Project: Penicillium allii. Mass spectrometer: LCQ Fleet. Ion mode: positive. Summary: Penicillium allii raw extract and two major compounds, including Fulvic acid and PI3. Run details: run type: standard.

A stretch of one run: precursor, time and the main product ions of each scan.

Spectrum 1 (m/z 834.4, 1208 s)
large: [355.2,358.9,371.2,429.2,445.3]
medium: [269.0,285.1,299.0,325.1,519.3]

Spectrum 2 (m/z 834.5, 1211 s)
large: [355.2,359.0,371.2,429.3,445.2]
medium: [269.1,285.1,298.8,341.2,519.2]

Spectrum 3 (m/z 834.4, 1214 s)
large: [299.0,355.2,358.9,371.2,429.3,445.3]
medium: [269.1,285.1,341.2,519.2]

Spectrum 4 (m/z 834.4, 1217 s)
large: [355.3,359.1,371.2,429.3,445.2]
medium: [269.1,285.1,298.9,341.2,519.2]

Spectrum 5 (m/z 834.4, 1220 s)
large: [355.2,359.0,371.2,429.2,445.2]
medium: [269.0,285.0,298.9,325.1,519.2]

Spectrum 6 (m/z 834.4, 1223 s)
large: [355.2,358.9,371.2,429.2,445.2]
medium: [269.1,285.1,299.0,341.1,519.3]

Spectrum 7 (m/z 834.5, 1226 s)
large: [355.2,359.1,371.2,429.3,445.2]
medium: [269.1,285.0,298.9,358.5,519.3]

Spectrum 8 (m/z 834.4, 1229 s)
large: [355.3,358.9,371.2,429.3,445.3]
medium: [269.1,285.2,298.9,341.1,519.2]

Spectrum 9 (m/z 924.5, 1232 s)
large: [355.3,429.3,889.1]
medium: [299.0,325.1,341.2,358.9,371.2,445.3,503.3]

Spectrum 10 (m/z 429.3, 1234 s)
large: [358.5,359.1]
medium: [341.1]

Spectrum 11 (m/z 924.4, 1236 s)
large: [355.2,358.9,429.2,889.3]
medium: [299.0,325.1,341.2,371.2,445.2,503.3]

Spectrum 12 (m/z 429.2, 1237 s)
large: [358.9]
medium: [341.2,358.3]
small: [343.1]

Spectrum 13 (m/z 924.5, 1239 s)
large: [355.3,429.2,889.3]
medium: [299.0,325.1,359.1,371.1,445.2,503.3,888.6]

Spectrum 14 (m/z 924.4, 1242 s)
large: [355.2,358.9,429.3,889.2]
medium: [299.0,325.2,341.1,371.1,445.2,503.2]

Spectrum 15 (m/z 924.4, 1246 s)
large: [355.2,429.2,889.1]
medium: [298.9,325.2,341.2,359.0,371.2,445.2,503.3]

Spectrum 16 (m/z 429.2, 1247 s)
large: [359.1]
medium: [341.1,358.4]

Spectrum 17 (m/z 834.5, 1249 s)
large: [285.1,355.3,358.9,371.2,429.2,445.2]
medium: [269.1,298.9,341.2,519.3]

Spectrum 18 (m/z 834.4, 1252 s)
large: [285.0,299.0,355.2,359.1,371.2,429.2,445.2]
medium: [269.0,358.5,519.3]

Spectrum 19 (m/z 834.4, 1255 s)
large: [355.2,358.9,371.2,429.3,445.2]
medium: [269.0,285.1,299.1,341.2,519.2]

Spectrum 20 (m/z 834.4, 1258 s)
large: [299.0,355.3,359.1,371.1,429.3,445.3]
medium: [269.1,285.1,341.2,519.2]

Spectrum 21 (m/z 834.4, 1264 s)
large: [298.9,355.2,358.9,371.1,429.2,445.3]
medium: [269.1,285.1,325.1,519.1]

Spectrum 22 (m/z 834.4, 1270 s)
large: [355.2,358.9,371.2,429.3,445.3]
medium: [269.0,285.1,299.0,325.2,341.1]

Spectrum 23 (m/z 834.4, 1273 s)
large: [355.2,359.0,371.3,429.3,445.3]
medium: [269.0,285.1,299.0,341.2,519.3]

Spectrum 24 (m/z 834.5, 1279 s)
large: [355.3,358.8,371.2,429.3,445.3]
medium: [269.1,285.1,299.0,325.2,341.1]

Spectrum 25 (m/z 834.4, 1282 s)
large: [355.3,359.0,371.2,429.3,445.2]
medium: [269.0,285.0,299.1,325.1,341.1]

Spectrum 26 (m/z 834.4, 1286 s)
large: [355.3,359.1,371.2,429.2,445.2]
medium: [269.0,285.0,298.9,325.1,341.2]

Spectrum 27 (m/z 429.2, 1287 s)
large: [359.0]
medium: [341.2,358.4]
small: [343.1]

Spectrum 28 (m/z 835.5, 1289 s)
large: [355.2,356.2,359.0,359.9,371.2,372.2,429.2,430.3,445.2,446.2]

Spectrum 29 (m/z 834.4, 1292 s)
large: [285.0,355.3,358.9,371.2,429.2,445.3]
medium: [269.1,298.9,325.0,341.1]

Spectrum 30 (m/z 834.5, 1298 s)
large: [285.0,355.2,358.9,371.2,429.2,445.2]
medium: [269.0,298.9,325.2,341.1]

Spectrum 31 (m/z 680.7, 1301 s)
large: [252.3,568.7,574.2,594.9,621.2,622.5,623.9,624.6,663.0,663.8]

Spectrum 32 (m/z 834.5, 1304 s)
large: [285.1,355.2,359.0,371.1,429.3,445.3]
medium: [269.0,299.0,325.1,341.1]

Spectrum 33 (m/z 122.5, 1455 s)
large: [101.9,110.1,110.7]
medium: [122.3]

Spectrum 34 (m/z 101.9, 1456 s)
large: [90.3,99.2]
medium: [101.9]
small: [81.3]

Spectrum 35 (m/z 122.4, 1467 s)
large: [101.9,110.8]
medium: [110.1,122.2]

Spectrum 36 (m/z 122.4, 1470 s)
large: [101.9,110.2,110.8]
medium: [122.2]

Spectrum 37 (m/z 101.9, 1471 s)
large: [90.2,99.2]
small: [101.9]

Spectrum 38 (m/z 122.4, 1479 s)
large: [101.8,110.1,110.7]
small: [122.1]

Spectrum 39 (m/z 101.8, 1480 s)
large: [90.3,99.2]
